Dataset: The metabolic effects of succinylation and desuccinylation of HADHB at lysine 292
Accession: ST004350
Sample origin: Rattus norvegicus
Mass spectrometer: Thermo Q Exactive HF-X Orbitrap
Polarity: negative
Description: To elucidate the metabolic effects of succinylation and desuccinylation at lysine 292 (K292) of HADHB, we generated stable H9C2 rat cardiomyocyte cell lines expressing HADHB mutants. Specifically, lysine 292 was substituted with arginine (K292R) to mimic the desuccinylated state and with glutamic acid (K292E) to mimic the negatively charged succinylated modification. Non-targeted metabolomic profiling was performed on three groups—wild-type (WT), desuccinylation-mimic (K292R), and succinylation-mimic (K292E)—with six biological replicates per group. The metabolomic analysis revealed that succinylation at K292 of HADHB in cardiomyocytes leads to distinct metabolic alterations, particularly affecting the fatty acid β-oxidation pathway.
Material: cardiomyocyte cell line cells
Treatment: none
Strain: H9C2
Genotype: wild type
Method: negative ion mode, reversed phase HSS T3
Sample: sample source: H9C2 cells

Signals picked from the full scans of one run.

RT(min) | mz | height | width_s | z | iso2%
0.75 | 508.6678 | 3.5e6 | 5 | - | -
0.75 | 581.5905 | 3.3e6 | 4 | - | -
0.75 | 660.5488 | 3.3e6 | 4 | - | -
0.75 | 494.6519 | 3.3e6 | 4 | - | -
0.75 | 195.0504 | 3.3e6 | 4 | - | -
0.75 | 353.0083 | 3.1e6 | 4 | - | -
0.75 | 406.7330 | 3.1e6 | 4 | - | -
0.75 | 644.5784 | 3.1e6 | 11 | - | -
0.75 | 283.9444 | 2.8e6 | 11 | - | -
0.75 | 170.8539 | 2.7e6 | 4 | - | -
0.75 | 410.9656 | 2.6e6 | 4 | - | -
0.75 | 405.7171 | 2.5e6 | 4 | - | -
0.75 | 227.9827 | 2.4e6 | 7 | - | -
0.75 | 398.6954 | 2.4e6 | 4 | - | -
0.75 | 300.7479 | 2.3e6 | 3 | - | -
0.75 | 228.8605 | 2.1e6 | 5 | - | -
0.75 | 435.6934 | 2.0e6 | 3 | - | -
0.75 | 412.9628 | 2.0e6 | 6 | - | -
0.75 | 297.8819 | 2.0e6 | 4 | - | -
0.75 | 518.6465 | 1.9e6 | 4 | - | -
0.75 | 368.7763 | 1.8e6 | 13 | - | -
0.75 | 508.6247 | 1.8e6 | 10 | - | -
0.75 | 470.9219 | 1.6e6 | 4 | - | -
0.75 | 838.4209 | 1.5e6 | 7 | - | -
0.75 | 400.7199 | 1.5e6 | 4 | - | -
0.75 | 408.7165 | 1.4e6 | 6 | - | -
0.76 | 225.9851 | 5.7e6 | 7 | - | -
0.76 | 392.7544 | 4.7e6 | 6 | - | -
0.76 | 346.7732 | 4.6e6 | 5 | - | -
0.76 | 206.0012 | 4.3e6 | 8 | - | -
0.76 | 288.8160 | 3.8e6 | 7 | - | -
0.76 | 366.7578 | 3.0e6 | 6 | - | -
0.76 | 348.7715 | 2.6e6 | 6 | - | -
0.76 | 464.6408 | 2.5e6 | 4 | - | -
0.76 | 239.9242 | 2.5e6 | 3 | - | -
0.76 | 168.0428 | 2.2e6 | 5 | - | -
0.76 | 355.0036 | 2.0e6 | 7 | - | -
0.76 | 355.8419 | 1.9e6 | 13 | - | -
0.76 | 492.6563 | 1.8e6 | 4 | - | -
0.76 | 357.8391 | 1.8e6 | 12 | - | -
0.76 | 299.8795 | 1.7e6 | 15 | - | -
0.76 | 464.6899 | 1.7e6 | 4 | - | -
0.76 | 462.6915 | 1.6e6 | 6 | - | -
0.78 | 139.9836 | 5.8e6 | 4 | - | -
0.78 | 466.7006 | 4.9e6 | 6 | - | -
0.78 | 369.7476 | 2.8e6 | 6 | - | -
0.78 | 642.5802 | 2.7e6 | 5 | - | -
0.78 | 130.0612 | 2.3e6 | 3 | - | -
0.78 | 334.7949 | 2.2e6 | 13 | - | -
0.78 | 92.9169 | 2.1e6 | 5 | - | -
0.78 | 178.0058 | 1.4e6 | 7 | - | -
0.79 | 296.8216 | 4.9e6 | 14 | - | -
0.79 | 199.0363 | 4.9e6 | 3 | - | -
0.79 | 611.1432 | 3.3e6 | 3 | - | -
0.79 | 180.0659 | 3.0e6 | 3 | - | -
0.79 | 134.0462 | 2.9e6 | 4 | - | -
0.79 | 302.0648 | 2.3e6 | 3 | - | -
0.79 | 341.9032 | 2.2e6 | 7 | - | -
0.79 | 170.9011 | 2.2e6 | 13 | - | -
0.79 | 354.7995 | 2.1e6 | 13 | - | -
0.79 | 343.9002 | 2.1e6 | 12 | - | -
0.79 | 401.8584 | 2.0e6 | 4 | - | -
0.79 | 187.9900 | 2.0e6 | 3 | - | -
0.79 | 422.7381 | 1.5e6 | 12 | - | -
0.79 | 474.6904 | 1.3e6 | 11 | - | -
0.80 | 524.6811 | 4.9e6 | 13 | - | -
0.80 | 151.0617 | 3.4e6 | 6 | - | -
0.80 | 250.8596 | 3.0e6 | 8 | - | -
0.80 | 209.0208 | 2.8e6 | 3 | - | -
0.80 | 366.7780 | 2.5e6 | 13 | - | -
0.80 | 174.0293 | 2.1e6 | 3 | - | -
0.81 | 376.8252 | 4.5e6 | 5 | - | -
0.81 | 238.9282 | 4.2e6 | 10 | - | -
0.81 | 456.8512 | 4.0e6 | 3 | - | -
0.81 | 306.8217 | 3.9e6 | 14 | - | -
0.81 | 374.8275 | 3.8e6 | 5 | - | -
0.81 | 296.8383 | 3.6e6 | 11 | - | -
0.81 | 115.0390 | 3.0e6 | 5 | - | -
0.81 | 226.0051 | 2.5e6 | 3 | - | -
0.81 | 310.8167 | 2.5e6 | 14 | - | -
0.81 | 424.7389 | 2.0e6 | 9 | - | -
0.81 | 318.9347 | 1.9e6 | 11 | - | -
0.81 | 188.0451 | 1.9e6 | 4 | - | -
0.81 | 391.7624 | 1.5e6 | 6 | - | -
0.81 | 540.6440 | 1.5e6 | 7 | - | -
0.81 | 272.9071 | 1.5e6 | 4 | - | -
0.81 | 274.9024 | 1.2e6 | 4 | - | -
0.82 | 171.0268 | 5.9e6 | 4 | - | -
0.82 | 316.8715 | 5.8e6 | 6 | - | -
0.82 | 432.8068 | 5.7e6 | 6 | - | -
0.82 | 490.7654 | 5.6e6 | 6 | - | -
0.82 | 308.8185 | 5.0e6 | 13 | - | -
0.82 | 396.8934 | 4.8e6 | 4 | - | -
0.82 | 137.1301 | 4.7e6 | 5 | - | -
0.82 | 318.8677 | 4.7e6 | 6 | - | -
0.82 | 430.8094 | 4.5e6 | 7 | - | -
0.82 | 200.9722 | 4.2e6 | 4 | - | -
0.82 | 608.6795 | 3.8e6 | 7 | - | -
0.82 | 340.9351 | 3.5e6 | 4 | - | -
0.82 | 398.8931 | 3.4e6 | 4 | - | -
0.82 | 514.8099 | 3.4e6 | 5 | - | -
0.82 | 488.7660 | 3.2e6 | 5 | - | -
0.82 | 454.8529 | 2.9e6 | 10 | - | -
0.82 | 512.8127 | 2.6e6 | 5 | - | -
0.82 | 469.6976 | 2.6e6 | 13 | - | -
0.82 | 260.9102 | 2.6e6 | 5 | - | -
0.82 | 434.8046 | 2.5e6 | 7 | - | -
0.82 | 332.8633 | 2.4e6 | 6 | - | -
0.82 | 522.6832 | 2.3e6 | 8 | - | -
0.82 | 260.9271 | 2.2e6 | 4 | - | -
0.82 | 572.7634 | 2.2e6 | 4 | - | -
0.82 | 330.8655 | 2.1e6 | 7 | - | -
0.82 | 282.9575 | 2.0e6 | 4 | - | -
0.82 | 250.8420 | 2.0e6 | 10 | - | -
0.82 | 362.9804 | 1.7e6 | 3 | - | -
0.82 | 204.9404 | 1.5e6 | 5 | - | -
0.82 | 270.7809 | 1.4e6 | 9 | - | -
0.84 | 318.8851 | 4.6e6 | 5 | - | -
0.84 | 548.7250 | 3.8e6 | 6 | - | -
0.84 | 492.7587 | 3.8e6 | 6 | - | -
0.84 | 606.6835 | 3.5e6 | 5 | - | -
0.84 | 376.8473 | 3.2e6 | 10 | - | -
0.84 | 550.7233 | 2.8e6 | 6 | - | -
0.84 | 508.7171 | 2.6e6 | 12 | - | -
0.84 | 308.8001 | 2.4e6 | 13 | - | -
0.84 | 610.6739 | 2.1e6 | 8 | - | -
0.84 | 310.7979 | 2.1e6 | 13 | - | -
0.84 | 354.8457 | 2.1e6 | 8 | - | -
0.84 | 206.9379 | 1.6e6 | 4 | - | -
0.84 | 252.8572 | 1.4e6 | 8 | - | -
0.84 | 546.7273 | 1.3e6 | 4 | - | -
0.85 | 466.7201 | 5.7e6 | 14 | - | -
0.85 | 406.7634 | 4.7e6 | 13 | - | -
0.85 | 125.0000 | 3.1e6 | 10 | - | -
0.85 | 550.7154 | 3.0e6 | 10 | - | -
0.85 | 480.6959 | 2.2e6 | 9 | - | -
0.85 | 497.6771 | 2.1e6 | 4 | - | -
0.85 | 603.5839 | 2.1e6 | 6 | - | -
0.85 | 447.7067 | 1.3e6 | 4 | - | -
0.85 | 210.8305 | 1.1e6 | 4 | - | -
0.86 | 408.7648 | 4.5e6 | 12 | - | -
0.86 | 96.9865 | 3.9e6 | 11 | - | -
0.86 | 520.6048 | 2.1e6 | 4 | - | -
0.86 | 474.7380 | 1.6e6 | 9 | - | -
0.86 | 470.7463 | 1.6e6 | 8 | - | -
0.86 | 816.4618 | 1.5e6 | 4 | - | -
0.86 | 532.6963 | 1.5e6 | 5 | - | -
0.86 | 78.9607 | 1.4e6 | 5 | - | -
0.87 | 408.7416 | 5.4e6 | 13 | - | -
0.87 | 564.5817 | 3.6e6 | 6 | - | -
0.87 | 644.5703 | 3.5e6 | 9 | - | -
0.87 | 414.7343 | 2.9e6 | 13 | - | -
0.87 | 508.6678 | 2.5e6 | 4 | - | -
0.87 | 720.5051 | 2.2e6 | 5 | - | -
0.87 | 620.5447 | 1.9e6 | 4 | - | -
0.87 | 487.6609 | 1.6e6 | 4 | - | -
0.87 | 455.6871 | 1.6e6 | 4 | - | -
0.87 | 92.9167 | 1.5e6 | 4 | - | -
0.87 | 718.5057 | 1.3e6 | 4 | - | -
0.87 | 208.8329 | 1.2e6 | 7 | - | -
0.87 | 176.9093 | 1.2e6 | 11 | - | -
0.89 | 515.6435 | 3.3e6 | 5 | - | -
0.89 | 117.0179 | 2.8e6 | 7 | - | -
0.89 | 444.7206 | 2.3e6 | 13 | - | -
0.89 | 516.6426 | 2.3e6 | 5 | - | -
0.89 | 498.6764 | 1.7e6 | 5 | - | -
0.89 | 530.7023 | 1.7e6 | 7 | - | -
0.89 | 402.7373 | 1.7e6 | 4 | - | -
0.89 | 792.4244 | 1.6e6 | 4 | - | -
0.89 | 406.7347 | 1.4e6 | 5 | - | -
0.89 | 462.6904 | 1.2e6 | 3 | - | -
0.89 | 398.6974 | 1.2e6 | 4 | - | -
0.90 | 556.6380 | 2.2e6 | 5 | - | -
0.90 | 604.5880 | 2.2e6 | 7 | - | -
0.90 | 396.7311 | 2.1e6 | 5 | - | -
0.90 | 499.6754 | 1.9e6 | 4 | - | -
0.90 | 409.7163 | 1.5e6 | 8 | - | -
0.90 | 189.9880 | 1.3e6 | 4 | - | -
0.90 | 457.6850 | 1.1e6 | 5 | - | -
0.91 | 464.7234 | 3.3e6 | 13 | - | -
0.91 | 540.6508 | 1.5e6 | 6 | - | -
0.91 | 297.8817 | 1.2e6 | 9 | - | -
0.92 | 482.6960 | 1.8e6 | 10 | - | -
0.92 | 79.9557 | 9.4e5 | 5 | - | -
0.94 | 340.9347 | 5.7e6 | 3 | - | -
0.94 | 396.8936 | 4.4e6 | 3 | - | -
0.94 | 398.8946 | 4.0e6 | 2 | - | -
0.94 | 119.9719 | 1.8e6 | 9 | - | -
0.95 | 101.0232 | 6.0e6 | 5 | - | -
0.95 | 179.0548 | 5.4e6 | 3 | - | -
0.95 | 203.0200 | 5.2e6 | 5 | - | -
0.95 | 255.2320 | 5.1e6 | 4 | - | -
0.95 | 176.0086 | 5.0e6 | 3 | - | -
0.95 | 260.9762 | 4.6e6 | 5 | - | -
0.95 | 171.1016 | 2.7e6 | 3 | - | -
0.95 | 103.0388 | 2.5e6 | 4 | - | -
0.95 | 113.0233 | 2.0e6 | 6 | - | -
0.95 | 205.0169 | 1.4e6 | 4 | - | -
0.96 | 104.0342 | 5.7e6 | 4 | - | -
0.96 | 183.9618 | 3.9e6 | 5 | - | -
0.96 | 121.0284 | 3.7e6 | 5 | - | -
0.96 | 242.0792 | 3.6e6 | 4 | - | -
0.96 | 126.0022 | 2.9e6 | 5 | - | -
0.96 | 305.0670 | 2.0e6 | 2 | - | -
0.96 | 131.0337 | 1.8e6 | 10 | - | -
0.96 | 197.9694 | 1.6e6 | 20 | - | -
0.96 | 239.9241 | 1.5e6 | 8 | - | -
0.98 | 357.0483 | 5.1e6 | 3 | - | -
0.98 | 243.9658 | 4.9e6 | 4 | - | -
0.98 | 244.0218 | 4.6e6 | 4 | - | -
0.98 | 277.0328 | 4.5e6 | 4 | - | -
0.98 | 174.0873 | 4.4e6 | 3 | - | -
0.98 | 335.0684 | 4.1e6 | 2 | - | -
0.98 | 280.0345 | 4.0e6 | 3 | - | -
0.98 | 221.9838 | 2.6e6 | 3 | - | -
0.98 | 287.9856 | 2.6e6 | 4 | - | -
0.98 | 181.0373 | 2.4e6 | 3 | - | -
0.98 | 131.0816 | 2.3e6 | 3 | - | -
0.98 | 415.0064 | 2.2e6 | 4 | - | -
0.98 | 166.8322 | 1.8e6 | 5 | - | -
0.98 | 220.0313 | 1.8e6 | 5 | - | -
0.98 | 237.9878 | 1.4e6 | 5 | - | -
0.98 | 359.8823 | 1.4e6 | 3 | - | -
0.98 | 130.0497 | 1.2e6 | 8 | - | -
0.99 | 266.0038 | 4.8e6 | 5 | - | -
0.99 | 390.7578 | 4.3e6 | 6 | - | -
0.99 | 218.1028 | 4.3e6 | 5 | - | -
0.99 | 158.8455 | 3.7e6 | 3 | - | -
0.99 | 206.0009 | 3.5e6 | 5 | - | -
0.99 | 286.8189 | 3.4e6 | 8 | - | -
0.99 | 450.7578 | 3.1e6 | 9 | - | -
0.99 | 258.0562 | 2.2e6 | 5 | - | -
0.99 | 512.7566 | 2.0e6 | 8 | - | -
0.99 | 166.0378 | 1.9e6 | 5 | - | -
0.99 | 480.1127 | 1.8e6 | 5 | - | -
0.99 | 416.8273 | 1.6e6 | 8 | - | -
0.99 | 408.7742 | 1.6e6 | 7 | - | -
0.99 | 348.7713 | 1.5e6 | 7 | - | -
0.99 | 406.7770 | 1.4e6 | 9 | - | -
0.99 | 217.0482 | 1.3e6 | 4 | - | -
0.99 | 466.7338 | 1.3e6 | 5 | - | -
0.99 | 245.0430 | 9.3e5 | 5 | - | -
1.00 | 274.8387 | 5.9e6 | 8 | - | -
1.00 | 170.9011 | 5.8e6 | 7 | - | -
1.00 | 135.0290 | 5.8e6 | 5 | - | -
1.00 | 136.9165 | 4.6e6 | 9 | - | -
1.00 | 197.0216 | 4.3e6 | 12 | - | -
1.00 | 386.7617 | 3.7e6 | 8 | - | -
1.00 | 216.8803 | 3.3e6 | 8 | - | -
1.00 | 396.8420 | 3.1e6 | 5 | - | -
1.00 | 454.8005 | 3.1e6 | 8 | - | -
1.00 | 288.8164 | 2.8e6 | 8 | - | -
1.00 | 290.8608 | 2.1e6 | 8 | - | -
1.00 | 172.8984 | 2.0e6 | 7 | - | -
1.00 | 452.7565 | 2.0e6 | 8 | - | -
1.00 | 252.8565 | 2.0e6 | 6 | - | -
1.00 | 138.9134 | 2.0e6 | 8 | - | -
1.00 | 336.8392 | 1.9e6 | 6 | - | -
1.00 | 232.9014 | 1.9e6 | 11 | - | -
1.00 | 256.8759 | 1.9e6 | 8 | - | -
1.00 | 474.7857 | 1.9e6 | 5 | - | -
1.00 | 168.8348 | 1.5e6 | 6 | - | -
1.00 | 345.9467 | 1.5e6 | 4 | - | -
1.00 | 290.8129 | 1.3e6 | 6 | - | -
1.00 | 168.8569 | 1.2e6 | 6 | - | -
1.00 | 570.7161 | 1.2e6 | 8 | - | -
1.00 | 292.8573 | 1.0e6 | 5 | - | -
1.00 | 534.7414 | 1.0e6 | 8 | - | -
1.01 | 153.8677 | 3.0e6 | 10 | - | -
1.01 | 510.7618 | 2.5e6 | 4 | - | -
1.01 | 228.8607 | 2.3e6 | 7 | - | -
1.01 | 201.8009 | 2.1e6 | 8 | - | -
1.01 | 348.8199 | 1.9e6 | 8 | - | -
1.01 | 174.8389 | 1.8e6 | 8 | - | -
1.01 | 254.9018 | 1.6e6 | 5 | - | -
1.01 | 199.0187 | 1.6e6 | 16 | - | -
1.01 | 310.8636 | 1.6e6 | 8 | - | -
1.01 | 172.8419 | 1.5e6 | 8 | - | -
1.01 | 278.8583 | 1.0e6 | 7 | - | -
1.01 | 259.9698 | 1.0e6 | 9 | - | -
1.01 | 532.7425 | 8.8e5 | 8 | - | -
1.03 | 128.9768 | 1.6e6 | 8 | - | -
1.03 | 259.8079 | 1.1e6 | 5 | - | -
1.03 | 572.7634 | 9.7e5 | 5 | - | -
1.04 | 154.8683 | 7.3e5 | 5 | - | -
1.05 | 110.9842 | 5.8e6 | 11 | - | -
1.05 | 105.0179 | 3.2e6 | 6 | - | -
1.05 | 352.7830 | 2.4e6 | 8 | - | -
1.05 | 394.7973 | 2.3e6 | 8 | - | -
1.05 | 344.7778 | 2.1e6 | 8 | - | -
1.06 | 312.8602 | 1.1e6 | 8 | - | -
1.08 | 231.0448 | 1.8e6 | 6 | - | -
1.08 | 530.6957 | 9.5e5 | 5 | - | -
1.08 | 80.9737 | 8.5e5 | 4 | - | -
1.09 | 229.0483 | 5.8e6 | 9 | - | -
1.09 | 150.0009 | 1.4e6 | 2 | - | -
1.10 | 283.0511 | 4.1e6 | 5 | - | -
1.10 | 452.8035 | 3.6e6 | 8 | - | -
1.10 | 152.8715 | 1.1e6 | 7 | - | -
1.11 | 240.9767 | 5.4e6 | 5 | - | -
1.11 | 96.7185 | 2.7e6 | 7 | - | -
1.11 | 136.8907 | 2.6e6 | 5 | - | -
1.11 | 229.0111 | 1.5e6 | 5 | - | -
1.11 | 478.8266 | 1.4e6 | 5 | - | -
1.13 | 412.8819 | 5.0e6 | 5 | - | -
1.13 | 252.4900 | 4.9e6 | 5 | - | -
1.13 | 246.0206 | 4.1e6 | 4 | - | -
1.13 | 156.9899 | 4.0e6 | 67 | - | -
1.13 | 185.0213 | 3.6e6 | 8 | - | -
1.13 | 343.0531 | 3.0e6 | 2 | - | -
1.13 | 80.9622 | 2.4e6 | 5 | - | -
1.13 | 318.8762 | 2.3e6 | 4 | - | -
1.13 | 241.0114 | 2.2e6 | 3 | - | -
1.13 | 192.0322 | 1.7e6 | 6 | - | -
1.14 | 292.9219 | 5.4e6 | 4 | - | -
1.14 | 168.9898 | 4.1e6 | 5 | - | -
1.14 | 110.9747 | 4.0e6 | 4 | - | -
1.14 | 115.0025 | 3.9e6 | 10 | - | -
1.14 | 308.9778 | 3.2e6 | 3 | - | -
1.14 | 482.9600 | 2.5e6 | 7 | - | -
1.14 | 308.0993 | 2.4e6 | 8 | - | -
1.14 | 243.0263 | 2.2e6 | 5 | - | -
1.14 | 184.0194 | 2.0e6 | 5 | - | -
1.14 | 166.0504 | 1.7e6 | 6 | - | -
1.14 | 126.9970 | 1.6e6 | 11 | - | -
1.14 | 106.9796 | 1.3e6 | 23 | - | -
1.15 | 111.0187 | 5.7e6 | 4 | - | -
1.15 | 545.9798 | 5.5e6 | 5 | - | -
1.15 | 481.9762 | 5.4e6 | 3 | - | -
1.15 | 146.0269 | 5.0e6 | 4 | - | -
1.15 | 257.0427 | 4.1e6 | 3 | - | -
1.15 | 341.0375 | 3.8e6 | 4 | - | -
1.15 | 166.0171 | 3.6e6 | 4 | - | -
1.15 | 362.0505 | 3.5e6 | 4 | - | -
1.15 | 164.0111 | 3.2e6 | 5 | - | -
1.15 | 466.0148 | 3.2e6 | 4 | - | -
1.15 | 167.0204 | 3.1e6 | 4 | - | -
1.15 | 76.5182 | 2.7e6 | 4 | - | -
1.15 | 172.0194 | 2.5e6 | 3 | - | -
1.15 | 218.0390 | 2.4e6 | 4 | - | -
1.15 | 174.0396 | 2.2e6 | 6 | - | -
1.15 | 208.0275 | 1.8e6 | 4 | - | -
1.15 | 401.0151 | 1.7e6 | 4 | - | -
1.15 | 154.9201 | 1.5e6 | 6 | - | -
1.15 | 106.5046 | 1.4e6 | 6 | - | -
1.16 | 122.0236 | 5.7e6 | 4 | - | -
1.16 | 228.0634 | 5.5e6 | 8 | - | -
1.16 | 633.1290 | 4.2e6 | 4 | - | -
1.16 | 118.0286 | 3.7e6 | 4 | - | -
1.16 | 160.0604 | 2.9e6 | 7 | - | -
1.16 | 448.0117 | 2.8e6 | 3 | - | -
1.16 | 300.0248 | 2.6e6 | 3 | - | -
1.16 | 354.0429 | 1.8e6 | 8 | - | -
1.18 | 633.1213 | 4.1e6 | 7 | - | -
1.18 | 238.0248 | 3.4e6 | 4 | - | -
1.18 | 185.9929 | 1.7e6 | 4 | - | -
1.18 | 383.1139 | 1.6e6 | 4 | - | -
1.19 | 288.0055 | 5.6e6 | 6 | - | -
1.19 | 228.0017 | 4.9e6 | 6 | - | -
1.20 | 136.1238 | 5.1e6 | 5 | - | -
1.20 | 576.8019 | 3.0e6 | 4 | - | -
1.20 | 272.8417 | 2.2e6 | 18 | - | -
1.20 | 452.8030 | 2.1e6 | 11 | - | -
1.20 | 439.0230 | 1.8e6 | 7 | - | -
1.20 | 138.1276 | 1.7e6 | 4 | - | -
1.20 | 280.0597 | 1.7e6 | 5 | - | -
1.20 | 318.8762 | 1.6e6 | 7 | - | -
1.20 | 345.9636 | 1.4e6 | 13 | - | -
1.20 | 166.0630 | 1.4e6 | 5 | - | -
1.20 | 142.0501 | 1.4e6 | 5 | - | -
1.20 | 85.0283 | 1.3e6 | 30 | - | -
1.20 | 136.9166 | 1.3e6 | 23 | - | -
1.20 | 154.0613 | 9.5e5 | 8 | - | -
1.21 | 195.0887 | 4.7e6 | 6 | - | -
1.21 | 235.1071 | 4.7e6 | 5 | - | -
1.21 | 212.8858 | 4.7e6 | 22 | - | -
1.21 | 334.8423 | 3.3e6 | 7 | - | -
1.21 | 257.0899 | 3.1e6 | 5 | - | -
1.21 | 214.8833 | 2.7e6 | 27 | - | -
1.21 | 290.2068 | 2.5e6 | 4 | - | -
1.21 | 190.0418 | 2.2e6 | 5 | - | -
1.21 | 173.1072 | 2.1e6 | 5 | - | -
1.21 | 321.1223 | 2.0e6 | 5 | - | -
1.21 | 283.1634 | 1.9e6 | 4 | - | -
1.21 | 150.8854 | 1.8e6 | 10 | - | -
1.21 | 396.8421 | 1.8e6 | 9 | - | -
1.21 | 392.8002 | 1.8e6 | 13 | - | -
1.21 | 197.0863 | 1.5e6 | 4 | - | -
1.21 | 532.8415 | 1.2e6 | 10 | - | -
1.21 | 478.8250 | 1.2e6 | 12 | - | -
1.21 | 190.0711 | 1.2e6 | 3 | - | -
1.21 | 232.9019 | 1.2e6 | 4 | - | -
1.21 | 152.0010 | 1.0e6 | 5 | - | -
1.21 | 310.8638 | 9.5e5 | 12 | - | -
1.23 | 250.0467 | 4.7e6 | 13 | - | -
1.23 | 219.1333 | 3.2e6 | 13 | - | -
1.23 | 270.8449 | 2.5e6 | 7 | - | -
1.23 | 390.8033 | 1.8e6 | 7 | - | -
1.23 | 242.1002 | 1.6e6 | 6 | - | -
1.23 | 234.8683 | 1.4e6 | 6 | - | -
